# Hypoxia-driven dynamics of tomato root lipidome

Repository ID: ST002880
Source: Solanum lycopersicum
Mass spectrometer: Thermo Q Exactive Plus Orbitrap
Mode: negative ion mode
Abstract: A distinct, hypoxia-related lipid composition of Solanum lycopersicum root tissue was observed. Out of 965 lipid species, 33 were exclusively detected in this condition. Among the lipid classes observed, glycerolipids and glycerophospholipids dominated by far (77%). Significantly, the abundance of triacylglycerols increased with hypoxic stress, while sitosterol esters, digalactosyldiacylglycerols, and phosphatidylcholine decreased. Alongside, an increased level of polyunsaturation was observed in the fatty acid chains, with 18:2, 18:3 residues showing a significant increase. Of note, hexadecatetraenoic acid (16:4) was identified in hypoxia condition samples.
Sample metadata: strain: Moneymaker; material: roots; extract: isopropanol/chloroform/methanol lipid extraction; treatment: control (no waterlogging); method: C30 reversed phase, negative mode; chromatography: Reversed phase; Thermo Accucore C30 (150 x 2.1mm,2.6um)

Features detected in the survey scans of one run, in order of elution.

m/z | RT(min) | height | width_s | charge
119.9333 | 18.95 | 7.4e4 | 29 | -
157.9000 | 18.98 | 1.9e5 | 240 | -
274.8960 | 18.98 | 1.7e5 | 48 | -
260.8992 | 18.98 | 1.5e5 | 48 | -
242.9058 | 18.98 | 1.1e5 | 50 | -
228.8536 | 18.98 | 8.4e4 | 48 | -
127.0388 | 18.98 | 8.1e4 | 48 | -
782.5712 | 19.01 | 3.7e5 | 11 | 1
201.8585 | 19.01 | 3.1e5 | 53 | -
113.0232 | 19.01 | 2.8e5 | 38 | -
256.9064 | 19.01 | 2.6e5 | 53 | -
198.8638 | 19.01 | 1.6e5 | 51 | -
158.9681 | 19.03 | 1.7e5 | 40 | -
115.9599 | 19.03 | 1.6e5 | 24 | -
159.0395 | 19.03 | 1.3e5 | 24 | -
115.9152 | 19.06 | 1.5e5 | 37 | -
946.6911 | 19.09 | 3.5e5 | 10 | 1
158.9109 | 19.09 | 1.2e5 | 24 | -
728.5246 | 19.09 | 1.0e5 | 10 | 1
112.9978 | 19.09 | 7.3e4 | 42 | -
529.4631 | 19.11 | 8.8e4 | 13 | 1
158.9814 | 19.14 | 1.6e5 | 97 | -
796.5869 | 19.14 | 1.6e5 | 10 | 1
956.6146 | 19.14 | 1.3e5 | 11 | 1
495.3151 | 19.14 | 8.8e4 | 10 | -
540.3126 | 19.14 | 6.6e4 | 8 | -
100.9246 | 19.17 | 6.1e5 | 22 | -
127.0388 | 19.17 | 1.0e5 | 6 | -
114.9328 | 19.22 | 6.7e5 | 13 | -
644.1810 | 19.22 | 2.0e5 | 27 | 1
668.5842 | 19.30 | 2.1e5 | 8 | 1
782.5616 | 19.30 | 1.1e5 | 11 | -
736.5720 | 19.30 | 9.0e4 | 10 | 1
115.9596 | 19.33 | 1.6e5 | 53 | -
159.0401 | 19.33 | 1.3e5 | 29 | -
131.9145 | 19.35 | 3.3e5 | 275 | -
115.9236 | 19.35 | 1.5e5 | 30 | -
127.0388 | 19.35 | 8.0e4 | 32 | -
112.9458 | 19.38 | 2.0e5 | 32 | -
115.8793 | 19.38 | 1.6e5 | 19 | -
144.9284 | 19.38 | 8.3e4 | 11 | -
130.9278 | 19.41 | 3.8e5 | 78 | -
868.6078 | 19.41 | 1.2e5 | 11 | 1
144.8662 | 19.41 | 8.1e4 | 22 | -
118.9315 | 19.43 | 1.6e5 | 267 | -
119.9334 | 19.43 | 6.3e4 | 88 | -
135.8937 | 19.46 | 1.3e5 | 13 | -
854.5923 | 19.49 | 5.2e5 | 11 | 1
874.6633 | 19.49 | 2.7e5 | 16 | 1
134.9207 | 19.49 | 2.2e5 | 59 | -
115.9154 | 19.49 | 1.7e5 | 27 | -
872.6385 | 19.49 | 1.2e5 | 8 | -
116.8866 | 19.49 | 1.0e5 | 22 | -
629.1269 | 19.49 | 1.0e5 | 117 | 1
115.9610 | 19.49 | 9.6e4 | 13 | -
822.6024 | 19.49 | 8.2e4 | 8 | -
186.8873 | 19.49 | 7.7e4 | 80 | -
116.9693 | 19.49 | 6.4e4 | 11 | -
115.9258 | 19.49 | 6.1e4 | 10 | -
218.8776 | 19.51 | 1.4e5 | 345 | -
766.5821 | 19.59 | 6.4e5 | 10 | 1
884.6393 | 19.59 | 4.5e5 | 10 | 1
799.5229 | 19.59 | 6.2e4 | 8 | -
812.5721 | 19.62 | 6.3e5 | 10 | 1
112.9804 | 19.62 | 2.3e5 | 69 | -
709.5632 | 19.62 | 8.9e4 | 10 | -
652.5882 | 19.62 | 7.2e4 | 13 | 1
100.9447 | 19.62 | 6.3e4 | 93 | -
798.5199 | 19.62 | 5.9e4 | 10 | -
856.6026 | 19.65 | 9.0e4 | 21 | 1
159.9818 | 19.65 | 8.6e4 | 115 | -
755.5682 | 19.65 | 6.2e4 | 10 | -
158.9686 | 19.70 | 1.5e5 | 66 | -
158.9114 | 19.70 | 8.3e4 | 16 | -
112.9809 | 19.73 | 1.9e5 | 27 | -
158.9680 | 19.73 | 1.7e5 | 70 | -
160.8917 | 19.73 | 1.5e5 | 94 | -
116.9212 | 19.73 | 6.1e4 | 275 | -
115.9232 | 19.75 | 1.4e5 | 61 | -
193.9310 | 19.81 | 6.9e4 | 27 | -
127.0388 | 19.83 | 8.8e4 | 10 | -
872.6393 | 19.86 | 4.4e5 | 11 | 1
144.9279 | 19.86 | 7.6e4 | 14 | -
118.0285 | 19.86 | 6.1e4 | 27 | -
336.8558 | 19.89 | 2.8e5 | 130 | -
113.0238 | 19.89 | 2.6e5 | 11 | -
856.6523 | 19.89 | 1.9e5 | 10 | 1
228.9939 | 19.89 | 7.4e4 | 70 | -
826.5975 | 19.91 | 1.9e5 | 11 | 1
112.9884 | 19.94 | 2.2e5 | 523 | -
112.9449 | 19.94 | 2.2e5 | 80 | -
115.8785 | 19.94 | 1.6e5 | 82 | -
144.9282 | 19.94 | 7.9e4 | 42 | -
116.9693 | 19.94 | 6.3e4 | 43 | -
115.9610 | 19.97 | 1.1e5 | 43 | -
159.0413 | 19.97 | 8.5e4 | 42 | -
102.9306 | 19.99 | 2.2e5 | 98 | -
330.8571 | 19.99 | 2.1e5 | 131 | -
115.9152 | 19.99 | 1.4e5 | 64 | -
214.9088 | 19.99 | 1.4e5 | 27 | -
332.8267 | 19.99 | 1.0e5 | 46 | -
200.8507 | 19.99 | 9.8e4 | 48 | -
246.8237 | 19.99 | 7.2e4 | 46 | -
117.9178 | 20.02 | 6.7e5 | 22 | -
100.9246 | 20.02 | 5.5e5 | 35 | -
998.7225 | 20.02 | 1.8e5 | 11 | 1
332.8553 | 20.02 | 1.2e5 | 51 | -
784.5867 | 20.05 | 4.6e5 | 10 | 1
190.9277 | 20.05 | 6.3e4 | 16 | -
111.0075 | 20.05 | 6.0e4 | 16 | -
112.9977 | 20.07 | 6.7e4 | 19 | -
769.5839 | 20.10 | 1.5e5 | 11 | 1
723.5788 | 20.13 | 2.5e5 | 10 | 1
127.0388 | 20.13 | 9.2e4 | 19 | -
112.9804 | 20.18 | 2.2e5 | 37 | -
158.8921 | 20.18 | 7.6e4 | 19 | -
158.9683 | 20.23 | 1.6e5 | 34 | -
100.9246 | 20.26 | 5.2e5 | 14 | -
117.9237 | 20.26 | 2.0e5 | 35 | -
333.8561 | 20.26 | 1.9e5 | 130 | -
119.9231 | 20.31 | 1.5e5 | 134 | -
127.0389 | 20.31 | 8.2e4 | 34 | -
860.6397 | 20.31 | 7.8e4 | 10 | 1
144.9281 | 20.31 | 7.4e4 | 13 | -
100.9246 | 20.34 | 5.3e5 | 8 | -
130.9278 | 20.34 | 3.8e5 | 18 | -
115.9237 | 20.34 | 1.5e5 | 51 | -
116.9315 | 20.34 | 1.1e5 | 270 | -
856.6518 | 20.34 | 9.7e4 | 10 | 1
712.6103 | 20.37 | 1.4e5 | 16 | 1
827.5911 | 20.39 | 7.8e4 | 8 | -
221.8785 | 20.42 | 1.5e5 | 310 | -
115.9153 | 20.42 | 1.5e5 | 30 | -
159.8929 | 20.42 | 1.4e5 | 187 | -
780.5971 | 20.42 | 9.4e4 | 11 | 1
130.9277 | 20.45 | 3.5e5 | 8 | -
158.9090 | 20.45 | 1.4e5 | 82 | -
160.9901 | 20.47 | 1.2e5 | 45 | -
115.9406 | 20.47 | 1.1e5 | 212 | -
134.9206 | 20.50 | 2.5e5 | 58 | -
960.7065 | 20.50 | 8.1e4 | 10 | 1
144.9163 | 20.50 | 7.9e4 | 19 | -
100.9246 | 20.53 | 5.7e5 | 11 | -
128.9273 | 20.53 | 2.5e5 | 11 | -
101.9227 | 20.53 | 1.8e5 | 278 | -
782.5248 | 20.53 | 1.8e5 | 10 | 1
583.1366 | 20.53 | 1.7e5 | 24 | -
543.4788 | 20.53 | 1.3e5 | 16 | 1
636.5937 | 20.53 | 7.8e4 | 8 | -
483.1960 | 20.55 | 1.3e5 | 26 | -
882.6235 | 20.55 | 6.3e4 | 11 | -
158.9897 | 20.55 | 6.1e4 | 66 | -
407.1690 | 20.58 | 1.2e5 | 74 | -
158.9835 | 20.58 | 6.9e4 | 75 | -
868.6079 | 20.61 | 4.6e5 | 11 | 1
842.6732 | 20.61 | 8.9e4 | 19 | 1
112.9976 | 20.61 | 8.9e4 | 18 | -
118.9352 | 20.63 | 2.3e5 | 270 | -
158.9679 | 20.63 | 1.8e5 | 32 | -
956.6661 | 20.63 | 9.3e4 | 18 | 1
814.5886 | 20.66 | 8.0e4 | 10 | 1
700.6105 | 20.66 | 6.7e4 | 10 | -
879.6354 | 20.69 | 1.8e5 | 10 | 1
158.9680 | 20.69 | 1.8e5 | 24 | -
158.9113 | 20.69 | 1.1e5 | 19 | -
165.0400 | 20.69 | 8.9e4 | 8 | -
239.0596 | 20.69 | 6.9e4 | 13 | -
768.5977 | 20.69 | 6.2e4 | 8 | -
158.9814 | 20.71 | 1.6e5 | 70 | -
116.9238 | 20.71 | 1.2e5 | 174 | -
115.8800 | 20.71 | 1.1e5 | 18 | -
159.0389 | 20.74 | 1.5e5 | 80 | -
809.6156 | 20.74 | 6.4e4 | 8 | -
870.6231 | 20.77 | 4.6e5 | 11 | 1
898.6551 | 20.77 | 1.8e5 | 11 | 1
116.9679 | 20.77 | 9.5e4 | 50 | -
119.9334 | 20.77 | 6.2e4 | 13 | -
100.9246 | 20.79 | 4.9e5 | 21 | -
112.9803 | 20.79 | 2.3e5 | 54 | -
112.9875 | 20.79 | 2.0e5 | 69 | -
115.9152 | 20.79 | 1.5e5 | 32 | -
115.9238 | 20.79 | 1.3e5 | 21 | -
188.8871 | 20.79 | 1.3e5 | 286 | -
763.6096 | 20.79 | 1.3e5 | 13 | 1
853.6188 | 20.79 | 1.3e5 | 8 | 1
144.9587 | 20.79 | 9.8e4 | 268 | -
144.9787 | 20.79 | 6.5e4 | 16 | -
193.9309 | 20.79 | 5.9e4 | 38 | -
712.6103 | 20.82 | 3.0e5 | 11 | 1
826.5877 | 20.82 | 2.3e5 | 11 | 1
780.5976 | 20.82 | 2.0e5 | 11 | 1
144.9161 | 20.82 | 8.2e4 | 11 | -
216.8792 | 20.85 | 2.4e5 | 309 | -
417.8760 | 20.85 | 6.0e4 | 11 | -
112.9895 | 20.87 | 1.7e5 | 46 | -
158.8922 | 20.87 | 7.9e4 | 35 | -
112.9908 | 20.87 | 7.1e4 | 67 | -
113.0230 | 20.90 | 3.1e5 | 43 | -
772.5865 | 20.90 | 8.2e4 | 8 | 1
810.6014 | 20.93 | 1.5e5 | 10 | 1
